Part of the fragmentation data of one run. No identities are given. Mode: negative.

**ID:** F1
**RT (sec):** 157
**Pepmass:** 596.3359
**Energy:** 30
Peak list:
pk 596.3368 100.0
pk 279.2332 57.9
pk 375.1800 41.3
pk 152.9960 34.9
pk 280.2373 33.2
pk 362.1721 19.3
pk 155.0338 18.4
pk 486.2891 13.5
pk 241.0128 12.3
pk 96.9601 10.7
pk 476.2806 10.7
pk 485.2834 10.6
pk 405.4415 10.3
pk 221.1551 10.1
pk 594.0884 8.2
pk 570.2968 8.2
$$$$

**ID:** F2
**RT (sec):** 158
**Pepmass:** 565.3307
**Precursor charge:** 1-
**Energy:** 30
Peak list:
pk 280.2364 100.0
pk 279.2334 52.2
pk 505.3134 27.6
pk 224.0694 6.2
$$$$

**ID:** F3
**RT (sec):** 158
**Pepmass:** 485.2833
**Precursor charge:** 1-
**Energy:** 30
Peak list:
pk 485.2830 100.0
pk 485.3661 0.7
pk 485.2005 0.6
pk 485.2173 0.6
$$$$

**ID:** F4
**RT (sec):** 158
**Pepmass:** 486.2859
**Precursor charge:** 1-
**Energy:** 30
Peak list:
pk 486.2861 100.0
pk 486.3689 0.7
pk 486.2029 0.6
pk 486.3521 0.6
$$$$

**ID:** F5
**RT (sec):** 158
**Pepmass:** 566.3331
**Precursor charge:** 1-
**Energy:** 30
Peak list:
pk 281.2393 100.0
pk 280.2364 97.5
pk 279.2330 90.7
pk 506.3156 45.3
pk 224.0693 7.7
pk 505.3131 5.4
pk 225.0728 4.4
$$$$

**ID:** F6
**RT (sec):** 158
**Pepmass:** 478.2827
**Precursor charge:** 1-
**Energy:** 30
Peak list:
pk 281.2393 100.0
pk 279.2330 57.0
pk 280.2364 56.3
pk 196.0380 7.1
pk 152.9957 5.8
pk 171.0062 4.7
$$$$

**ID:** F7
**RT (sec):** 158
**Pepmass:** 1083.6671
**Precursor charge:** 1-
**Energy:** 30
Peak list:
pk 279.2329 100.0
pk 504.3096 90.4
pk 224.0695 5.2
pk 242.0795 4.0
$$$$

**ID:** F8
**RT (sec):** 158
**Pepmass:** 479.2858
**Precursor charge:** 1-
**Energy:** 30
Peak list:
pk 280.2364 100.0
pk 282.2419 70.8
pk 281.2393 59.7
pk 279.2329 22.7
pk 152.9955 13.1
pk 171.0061 7.9
pk 198.0420 7.0
pk 78.9586 6.1
pk 196.0377 5.6
$$$$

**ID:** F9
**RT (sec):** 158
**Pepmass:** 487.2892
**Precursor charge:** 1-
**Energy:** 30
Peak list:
pk 487.2891 100.0
pk 173.4896 2.4
$$$$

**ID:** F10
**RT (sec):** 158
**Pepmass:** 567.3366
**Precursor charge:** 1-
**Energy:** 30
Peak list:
pk 280.2363 100.0
pk 281.2392 63.4
pk 282.2420 49.9
pk 279.2328 47.3
pk 507.3184 32.1
pk 100.9335 11.1
pk 224.0688 7.0
pk 486.2869 6.4
pk 505.3121 5.7
pk 506.3158 5.5
pk 158.9751 5.4
pk 226.0738 4.3
$$$$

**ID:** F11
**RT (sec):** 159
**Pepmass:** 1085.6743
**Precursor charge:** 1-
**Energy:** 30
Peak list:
pk 279.2332 100.0
pk 505.3125 62.2
pk 148.8338 62.0
pk 280.2373 60.9
pk 504.3100 58.6
pk 148.8239 33.8
pk 148.8434 31.2
pk 148.8521 28.3
pk 506.3143 25.5
pk 148.8154 17.8
pk 899.2739 12.4
pk 134.0139 11.5
pk 166.9550 11.3
pk 148.8067 11.2
pk 148.8614 10.9
$$$$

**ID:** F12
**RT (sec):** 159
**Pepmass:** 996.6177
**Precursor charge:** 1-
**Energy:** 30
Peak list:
pk 279.2330 100.0
pk 280.2363 59.2
pk 477.2815 24.9
pk 476.2780 24.6
pk 196.0382 8.6
$$$$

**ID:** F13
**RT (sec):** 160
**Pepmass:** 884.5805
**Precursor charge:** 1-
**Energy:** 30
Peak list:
pk 279.2329 100.0
pk 476.2783 27.4
pk 196.0382 5.2
$$$$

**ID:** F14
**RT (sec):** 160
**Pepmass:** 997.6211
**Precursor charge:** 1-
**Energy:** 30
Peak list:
pk 279.2328 100.0
pk 280.2365 80.8
pk 477.2809 30.3
pk 476.2784 22.1
pk 281.2396 20.2
pk 478.2863 19.7
pk 196.0380 15.1
pk 152.9954 8.1
pk 401.1631 6.4
pk 177.9384 6.3
pk 801.9070 6.1
pk 460.5512 5.7
pk 129.0530 5.7
pk 162.0500 5.6
pk 77.0572 5.5
pk 361.8054 5.4
pk 130.1067 5.3
pk 110.1106 4.7
$$$$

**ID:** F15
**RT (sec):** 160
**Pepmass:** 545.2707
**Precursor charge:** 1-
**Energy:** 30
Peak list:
pk 280.2364 100.0
pk 279.2329 34.9
pk 477.2815 24.2
pk 196.0384 7.2
pk 163.0766 6.1
$$$$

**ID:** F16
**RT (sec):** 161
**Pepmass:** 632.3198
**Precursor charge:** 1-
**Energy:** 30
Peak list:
pk 112.9854 100.0
pk 279.2325 6.3
$$$$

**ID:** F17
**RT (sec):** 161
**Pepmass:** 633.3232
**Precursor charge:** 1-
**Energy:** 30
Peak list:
pk 112.9854 100.0
pk 113.9886 6.4
$$$$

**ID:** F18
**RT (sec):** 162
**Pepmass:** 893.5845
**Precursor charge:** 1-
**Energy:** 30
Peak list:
pk 485.2827 100.0
pk 409.3278 4.2
$$$$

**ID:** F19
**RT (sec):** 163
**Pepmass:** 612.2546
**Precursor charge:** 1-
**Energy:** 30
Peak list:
pk 279.2329 100.0
pk 476.2783 52.4
pk 486.2856 8.4
pk 544.2680 5.9
pk 196.0379 4.8
pk 152.9956 4.1
$$$$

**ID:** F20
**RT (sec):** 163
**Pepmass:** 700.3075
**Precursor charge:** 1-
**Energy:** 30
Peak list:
pk 112.9855 100.0
pk 279.2331 4.7
$$$$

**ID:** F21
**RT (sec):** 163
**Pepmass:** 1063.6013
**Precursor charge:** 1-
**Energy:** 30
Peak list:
pk 279.2330 100.0
pk 476.2777 85.8
pk 544.2672 12.6
pk 407.2909 12.2
pk 405.6869 7.2
pk 405.7698 6.9
pk 329.1583 6.4
pk 405.6512 6.3
pk 635.4438 6.2
pk 328.7949 5.5
pk 172.0847 5.4
pk 921.8629 5.3
pk 290.0229 5.3
pk 216.1767 5.2
pk 634.5063 5.0
pk 703.5284 4.8
pk 443.7685 4.8
pk 96.9161 4.3
$$$$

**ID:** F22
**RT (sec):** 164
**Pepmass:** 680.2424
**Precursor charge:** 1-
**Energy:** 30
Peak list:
pk 279.2330 100.0
pk 476.2785 66.5
pk 544.2667 11.5
pk 112.9856 8.1
pk 196.0385 5.2
pk 406.9574 4.8
pk 102.9903 4.2
$$$$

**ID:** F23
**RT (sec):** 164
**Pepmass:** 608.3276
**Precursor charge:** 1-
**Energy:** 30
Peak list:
pk 485.2827 100.0
pk 486.2861 4.4
pk 89.0241 4.3
$$$$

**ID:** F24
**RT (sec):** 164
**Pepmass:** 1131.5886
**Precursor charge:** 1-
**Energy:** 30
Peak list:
pk 279.2328 100.0
pk 476.2790 95.9
pk 544.2646 20.6
pk 452.8070 11.6
pk 404.9596 11.5
pk 424.7435 11.2
pk 256.9266 11.2
pk 151.0537 10.7
pk 158.9390 10.5
$$$$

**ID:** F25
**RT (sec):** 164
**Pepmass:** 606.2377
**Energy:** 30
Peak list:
pk 560.2307 100.0
pk 298.0004 35.3
pk 196.0379 18.9
pk 399.1623 18.4
pk 492.2455 16.4
pk 295.9849 14.8
pk 223.9641 14.6
pk 485.2810 12.5
pk 487.2888 12.4
pk 279.9912 11.8
pk 483.4708 11.4
pk 164.9262 10.9
pk 210.9492 10.8
pk 344.3586 10.8
pk 78.9236 9.5
pk 256.1348 9.4
pk 250.1471 8.9
pk 554.2306 8.7
$$$$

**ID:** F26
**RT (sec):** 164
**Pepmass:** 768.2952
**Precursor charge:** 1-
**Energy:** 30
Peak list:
pk 112.9855 100.0
pk 148.8330 22.9
pk 148.8423 14.4
pk 180.9730 11.2
pk 148.8240 10.9
pk 148.8508 9.4
pk 148.8155 9.3
pk 148.8071 6.2
pk 183.2355 5.3
pk 370.9848 4.9
pk 402.8268 4.5
pk 159.1543 4.2
pk 107.1434 4.0
$$$$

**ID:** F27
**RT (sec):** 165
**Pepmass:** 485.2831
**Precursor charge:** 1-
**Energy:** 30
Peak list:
pk 485.2829 100.0
pk 485.3664 0.7
pk 485.2006 0.6
pk 485.2174 0.6
$$$$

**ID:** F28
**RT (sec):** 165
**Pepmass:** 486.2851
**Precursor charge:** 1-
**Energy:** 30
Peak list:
pk 486.2861 100.0
pk 486.2026 0.7
pk 486.3686 0.7
$$$$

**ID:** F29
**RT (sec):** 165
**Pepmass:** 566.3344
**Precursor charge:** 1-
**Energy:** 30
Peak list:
pk 281.2392 100.0
pk 280.2364 98.3
pk 279.2330 93.8
pk 506.3155 39.5
pk 485.2830 14.9
pk 224.0693 7.3
pk 505.3126 5.0
pk 242.0799 4.2
$$$$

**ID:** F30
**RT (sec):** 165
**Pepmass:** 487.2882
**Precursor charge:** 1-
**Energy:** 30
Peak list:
pk 487.2890 100.0
pk 173.4864 2.9
pk 207.9891 0.5
$$$$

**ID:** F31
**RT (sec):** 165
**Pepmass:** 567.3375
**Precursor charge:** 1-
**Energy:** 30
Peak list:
pk 280.2364 100.0
pk 281.2393 59.7
pk 282.2414 44.9
pk 279.2332 43.2
pk 507.3193 36.8
pk 486.2851 34.2
pk 507.3569 7.7
pk 264.7898 5.9
pk 485.2798 5.6
pk 498.7895 5.5
pk 482.4806 5.4
pk 100.9331 5.2
pk 139.1783 5.1
pk 80.9169 4.8
pk 237.2206 4.8
pk 153.1087 4.3
pk 224.0697 4.2
$$$$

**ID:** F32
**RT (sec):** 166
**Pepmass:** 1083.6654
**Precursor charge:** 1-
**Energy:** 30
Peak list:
pk 279.2329 100.0
pk 504.3094 61.6
pk 818.7792 5.9
pk 321.9425 5.3
pk 684.9434 5.3
pk 489.7650 4.7
pk 202.1845 4.6
pk 127.9046 4.5
$$$$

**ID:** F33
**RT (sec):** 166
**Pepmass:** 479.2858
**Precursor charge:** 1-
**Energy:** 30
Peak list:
pk 280.2363 100.0
pk 282.2420 68.2
pk 281.2393 56.6
pk 148.8308 35.0
pk 279.2336 28.1
pk 148.8391 17.1
pk 148.8233 16.6
pk 148.8464 16.3
pk 152.9954 14.3
pk 148.8162 13.6
pk 78.9588 13.4
pk 148.8538 12.9
pk 148.8086 11.1
pk 171.0067 9.9
pk 425.9131 7.6
pk 457.9510 6.7
pk 237.9457 6.5
pk 109.0438 6.4
$$$$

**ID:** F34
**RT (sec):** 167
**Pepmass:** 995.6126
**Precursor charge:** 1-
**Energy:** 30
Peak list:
pk 279.2330 100.0
pk 476.2783 22.2
pk 196.0378 5.7
pk 408.2943 4.5
$$$$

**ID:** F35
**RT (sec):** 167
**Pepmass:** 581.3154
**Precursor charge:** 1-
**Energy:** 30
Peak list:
pk 485.2827 100.0
$$$$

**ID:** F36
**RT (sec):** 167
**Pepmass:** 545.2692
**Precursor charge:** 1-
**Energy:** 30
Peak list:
pk 280.2364 100.0
pk 279.2329 38.2
pk 163.0765 18.3
pk 477.2813 14.7
pk 196.0375 5.1
$$$$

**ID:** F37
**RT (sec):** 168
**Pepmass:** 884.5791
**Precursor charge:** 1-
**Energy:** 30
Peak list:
pk 279.2330 100.0
pk 476.2793 41.4
pk 297.2420 8.5
pk 112.9852 8.0
pk 285.0005 7.7
pk 450.7050 6.6
pk 406.8891 5.9
pk 207.8967 5.5
pk 150.8622 5.1
pk 77.9215 5.0
pk 82.1029 4.8
$$$$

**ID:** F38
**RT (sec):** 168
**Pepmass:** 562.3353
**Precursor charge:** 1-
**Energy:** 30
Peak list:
pk 280.2364 100.0
pk 279.2328 58.4
pk 148.8326 20.5
pk 253.0929 14.9
pk 148.8419 13.9
pk 277.2176 12.1
pk 148.8234 12.0
pk 148.8504 11.0
pk 148.8149 8.7
pk 148.8755 6.0
pk 362.2432 4.8
pk 416.1816 4.6
pk 268.8564 4.5
pk 254.0959 4.4
pk 148.8581 4.3
pk 148.8678 4.1
pk 183.1247 4.0
pk 208.2098 4.0
$$$$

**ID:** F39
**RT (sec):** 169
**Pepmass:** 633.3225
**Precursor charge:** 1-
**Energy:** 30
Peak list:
pk 112.9855 100.0
pk 113.9888 6.7
pk 279.2314 4.2
$$$$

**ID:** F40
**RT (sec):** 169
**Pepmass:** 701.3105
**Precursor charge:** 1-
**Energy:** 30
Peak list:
pk 112.9855 100.0
pk 485.2837 11.2
pk 113.9882 10.9
pk 384.1824 9.6
pk 99.9194 9.1
pk 452.0433 8.9
pk 137.0974 7.8
pk 536.5193 7.7
pk 295.8303 7.6
pk 77.9230 7.2
$$$$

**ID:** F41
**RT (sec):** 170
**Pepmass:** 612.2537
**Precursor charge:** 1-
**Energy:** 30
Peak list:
pk 279.2330 100.0
pk 476.2780 50.7
pk 544.2649 10.1
pk 486.2860 7.2
pk 408.2950 5.7
pk 152.9955 5.1
pk 196.0380 4.7
$$$$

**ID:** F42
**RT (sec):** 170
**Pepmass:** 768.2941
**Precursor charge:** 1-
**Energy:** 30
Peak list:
pk 112.9855 100.0
pk 180.9734 11.1
pk 667.1022 4.1
$$$$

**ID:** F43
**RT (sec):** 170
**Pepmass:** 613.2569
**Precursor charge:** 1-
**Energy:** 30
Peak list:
pk 280.2364 100.0
pk 477.2816 64.3
pk 279.2328 48.5
pk 485.2835 14.1
pk 152.9954 11.8
pk 97.9825 6.0
$$$$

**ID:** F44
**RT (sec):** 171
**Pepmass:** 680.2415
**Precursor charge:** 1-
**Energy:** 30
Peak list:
pk 279.2328 100.0
pk 476.2782 65.8
pk 544.2673 15.8
pk 196.0379 8.8
pk 112.9854 8.2
pk 485.2858 5.7
pk 460.0323 4.5
pk 146.0600 4.3
pk 659.7968 4.2
pk 288.9638 4.1
pk 477.8474 4.0
$$$$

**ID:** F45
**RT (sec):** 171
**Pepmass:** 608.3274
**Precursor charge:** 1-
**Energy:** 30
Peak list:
pk 485.2828 100.0
pk 112.9853 11.5
$$$$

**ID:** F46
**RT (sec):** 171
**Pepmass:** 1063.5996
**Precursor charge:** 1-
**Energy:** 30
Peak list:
pk 279.2333 100.0
pk 476.2783 87.7
pk 230.0219 17.7
pk 611.0473 15.6
pk 623.4352 15.6
pk 375.7278 14.5
pk 99.8930 13.4
pk 122.0673 12.6
$$$$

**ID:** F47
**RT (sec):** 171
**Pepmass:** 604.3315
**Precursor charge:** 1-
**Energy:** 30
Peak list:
pk 485.2828 100.0
$$$$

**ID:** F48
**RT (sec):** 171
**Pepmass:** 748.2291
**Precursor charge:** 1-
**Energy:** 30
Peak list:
pk 476.2784 100.0
pk 279.2327 74.8
pk 544.2688 19.7
pk 112.9857 17.6
pk 486.4500 11.8
pk 196.0381 11.2
pk 498.7964 11.0
pk 128.0291 10.5
pk 407.3234 10.3
pk 556.7534 10.0
pk 166.8555 9.9
pk 657.4692 9.3
$$$$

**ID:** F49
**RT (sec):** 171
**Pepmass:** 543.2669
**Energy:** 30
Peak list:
pk 407.2917 100.0
pk 339.2014 14.9
pk 485.2833 8.0
pk 127.0514 6.3
pk 256.2372 5.0
pk 145.0619 4.5
$$$$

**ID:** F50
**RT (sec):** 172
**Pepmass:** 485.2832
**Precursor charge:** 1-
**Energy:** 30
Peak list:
pk 485.2829 100.0
pk 485.3663 0.7
pk 485.2004 0.6
pk 485.2173 0.6
$$$$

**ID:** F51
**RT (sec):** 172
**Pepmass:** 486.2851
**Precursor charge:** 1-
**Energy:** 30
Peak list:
pk 486.2860 100.0
pk 486.2025 0.7
pk 486.3683 0.7
$$$$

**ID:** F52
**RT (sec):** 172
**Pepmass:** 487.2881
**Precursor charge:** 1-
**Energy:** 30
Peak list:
pk 487.2891 100.0
pk 110.9653 0.7
pk 155.1976 0.7
pk 409.7709 0.6
pk 153.8950 0.6
pk 99.1226 0.5
$$$$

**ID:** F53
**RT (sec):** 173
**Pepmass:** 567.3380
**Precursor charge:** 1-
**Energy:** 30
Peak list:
pk 280.2363 100.0
pk 282.2422 42.2
pk 486.2862 40.4
pk 281.2393 38.9
pk 279.2337 36.7
pk 507.3189 20.2
pk 395.9960 8.6
pk 107.9280 8.1
pk 311.7260 7.6
pk 119.8439 7.5
pk 268.7769 7.4
pk 300.2223 7.3
pk 352.2124 7.3
pk 240.9657 7.1
pk 109.8992 7.1
pk 530.7245 7.0
$$$$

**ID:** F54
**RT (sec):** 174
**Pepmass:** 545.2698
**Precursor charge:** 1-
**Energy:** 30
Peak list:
pk 280.2364 100.0
pk 279.2329 38.8
pk 163.0764 30.3
pk 477.2818 16.2
$$$$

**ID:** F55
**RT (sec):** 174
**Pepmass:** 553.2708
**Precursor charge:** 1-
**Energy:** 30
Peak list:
pk 485.2825 100.0
pk 268.2361 9.8
pk 267.2329 5.3
$$$$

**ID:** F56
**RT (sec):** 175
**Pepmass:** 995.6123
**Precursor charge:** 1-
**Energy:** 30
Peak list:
pk 279.2329 100.0
pk 476.2800 26.0
pk 734.8831 8.1
pk 725.7727 8.1
pk 781.7838 7.8
pk 107.0707 7.7
pk 363.4492 7.5
pk 398.7521 7.3
pk 583.4517 7.2
pk 145.9100 7.0
pk 270.1568 6.6
pk 316.6949 6.6
pk 408.0983 6.5
pk 244.0729 6.4
pk 309.9074 6.4
pk 142.8571 6.3
pk 89.9830 6.0
$$$$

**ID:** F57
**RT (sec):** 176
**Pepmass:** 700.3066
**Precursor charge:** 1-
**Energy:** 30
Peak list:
pk 112.9855 100.0
pk 454.0219 5.0
pk 421.3658 4.5
pk 608.8036 4.3
pk 93.9035 4.0
$$$$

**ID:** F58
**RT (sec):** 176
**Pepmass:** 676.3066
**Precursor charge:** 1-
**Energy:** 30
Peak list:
pk 112.9855 100.0
pk 180.9731 4.1
$$$$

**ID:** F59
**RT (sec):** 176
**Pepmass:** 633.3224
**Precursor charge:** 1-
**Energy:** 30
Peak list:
pk 112.9855 100.0
pk 113.9890 10.0
pk 571.9915 8.2
pk 434.4107 7.9
pk 386.7342 7.3
pk 552.0750 7.3
pk 198.0440 6.4
pk 249.9793 6.4
$$$$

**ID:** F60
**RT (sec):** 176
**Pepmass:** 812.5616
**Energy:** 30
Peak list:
pk 112.9855 100.0
pk 485.2825 94.0
pk 180.9728 19.1
pk 248.9601 10.8
pk 679.2719 8.6
pk 518.0895 7.9
pk 406.7826 6.8
pk 397.1200 6.7
pk 406.8648 6.6
pk 83.0210 5.9
$$$$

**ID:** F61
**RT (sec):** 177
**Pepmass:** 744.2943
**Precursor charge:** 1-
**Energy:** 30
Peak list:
pk 112.9855 100.0
pk 148.8332 15.9
pk 180.9729 9.1
pk 148.8508 4.7
pk 148.8155 4.1
$$$$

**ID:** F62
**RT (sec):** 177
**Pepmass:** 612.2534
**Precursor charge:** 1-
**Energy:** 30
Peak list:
pk 279.2329 100.0
pk 476.2781 56.4
pk 544.2682 13.0
pk 486.2879 6.4
pk 152.9958 6.2
pk 476.3110 4.5
pk 408.2955 4.0
$$$$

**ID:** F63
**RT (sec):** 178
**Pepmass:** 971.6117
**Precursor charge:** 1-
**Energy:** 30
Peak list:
pk 279.2329 100.0
pk 476.2780 38.9
pk 255.2331 6.5
pk 407.2905 5.3
pk 196.0378 4.4
pk 638.6786 4.4
$$$$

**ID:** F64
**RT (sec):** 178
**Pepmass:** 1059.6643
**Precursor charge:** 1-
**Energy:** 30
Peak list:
pk 279.2331 100.0
pk 255.2332 74.5
pk 504.3095 49.9
pk 480.3099 42.9
pk 1047.2053 9.7
pk 863.0953 9.6
pk 1033.0704 8.8
pk 412.7886 8.6
pk 611.5320 8.6
pk 250.7537 8.3
pk 462.9414 7.9
pk 117.9538 7.6
pk 112.9206 7.6
$$$$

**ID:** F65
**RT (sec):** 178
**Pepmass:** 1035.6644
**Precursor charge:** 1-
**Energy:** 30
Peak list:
pk 255.2330 100.0
pk 480.3092 49.9
$$$$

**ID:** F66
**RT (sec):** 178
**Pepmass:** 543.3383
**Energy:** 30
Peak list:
pk 256.2363 100.0
pk 407.2910 57.9
pk 257.2390 54.4
pk 255.2328 50.3
pk 258.2423 38.3
pk 483.3189 15.1
pk 485.2826 9.1
pk 339.1994 8.7
pk 145.0616 5.8
pk 314.2839 4.9
pk 415.7668 4.8
pk 341.2900 4.6
pk 264.9137 4.5
pk 109.9728 4.4
pk 326.9311 4.4
$$$$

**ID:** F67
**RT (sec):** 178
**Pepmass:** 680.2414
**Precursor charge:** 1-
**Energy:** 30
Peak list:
pk 279.2333 100.0
pk 476.2782 69.7
pk 148.8326 39.8
pk 148.8425 23.4
pk 148.8139 16.4
pk 148.8229 14.3
pk 148.8513 14.1
pk 148.8690 11.2
pk 622.0085 9.5
pk 148.8609 9.4
pk 544.2628 9.0
pk 196.0388 8.9
pk 148.8782 8.9
pk 383.2061 8.3
pk 483.1428 8.1
pk 421.3478 7.9
pk 255.0246 7.7
pk 260.0250 7.6
$$$$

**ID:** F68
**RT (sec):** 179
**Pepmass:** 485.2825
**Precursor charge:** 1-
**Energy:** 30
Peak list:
pk 485.2827 100.0
pk 485.3661 0.7
pk 485.2004 0.6
$$$$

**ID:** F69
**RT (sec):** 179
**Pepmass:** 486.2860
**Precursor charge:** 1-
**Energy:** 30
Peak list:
pk 486.2859 100.0
pk 173.4892 1.0
$$$$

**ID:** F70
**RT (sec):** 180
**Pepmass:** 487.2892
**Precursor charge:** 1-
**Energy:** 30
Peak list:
pk 487.2889 100.0
pk 371.0031 1.3
pk 247.2978 1.2
pk 321.0710 1.2
$$$$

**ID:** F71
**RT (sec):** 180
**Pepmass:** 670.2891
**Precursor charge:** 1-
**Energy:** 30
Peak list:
pk 174.9560 100.0
pk 146.9609 41.0
pk 405.7292 5.4
pk 106.8616 5.3
pk 637.0901 4.9
pk 223.8388 4.8
pk 377.3939 4.6
pk 104.8658 4.5
pk 83.9222 4.3
$$$$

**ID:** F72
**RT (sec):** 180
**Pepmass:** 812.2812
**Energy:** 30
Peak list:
pk 112.9855 100.0
pk 485.2831 19.1
pk 180.9729 13.5
pk 248.9605 11.1
pk 409.3659 8.4
pk 469.8867 6.4
pk 393.9744 6.2
pk 511.5125 5.9
pk 625.6522 5.8
pk 692.4241 5.6
pk 132.9220 5.5
pk 444.1802 5.3
pk 133.0456 5.1
pk 117.8775 4.6
$$$$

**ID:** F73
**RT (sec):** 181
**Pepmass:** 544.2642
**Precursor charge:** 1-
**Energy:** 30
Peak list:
pk 279.2329 100.0
pk 476.2778 13.0
pk 196.0380 5.7
$$$$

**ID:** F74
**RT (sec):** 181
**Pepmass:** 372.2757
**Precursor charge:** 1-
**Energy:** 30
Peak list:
pk 173.4854 100.0
pk 173.4947 14.2
pk 124.6023 9.0
pk 199.8580 9.0
pk 196.2281 8.8
pk 117.6681 8.4
pk 141.7785 8.4
pk 118.4330 8.2
pk 134.8793 8.1
pk 151.5608 7.8
$$$$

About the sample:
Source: Helicoverpa armigera
Mass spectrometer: Thermo Fusion Tribrid Orbitrap
Treatment: artificial diet (control)
Medium: artificial diet
Material: whole larvae
Time: mid response (12-24 h)
Method: negative mode
This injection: sample source: Mid
Data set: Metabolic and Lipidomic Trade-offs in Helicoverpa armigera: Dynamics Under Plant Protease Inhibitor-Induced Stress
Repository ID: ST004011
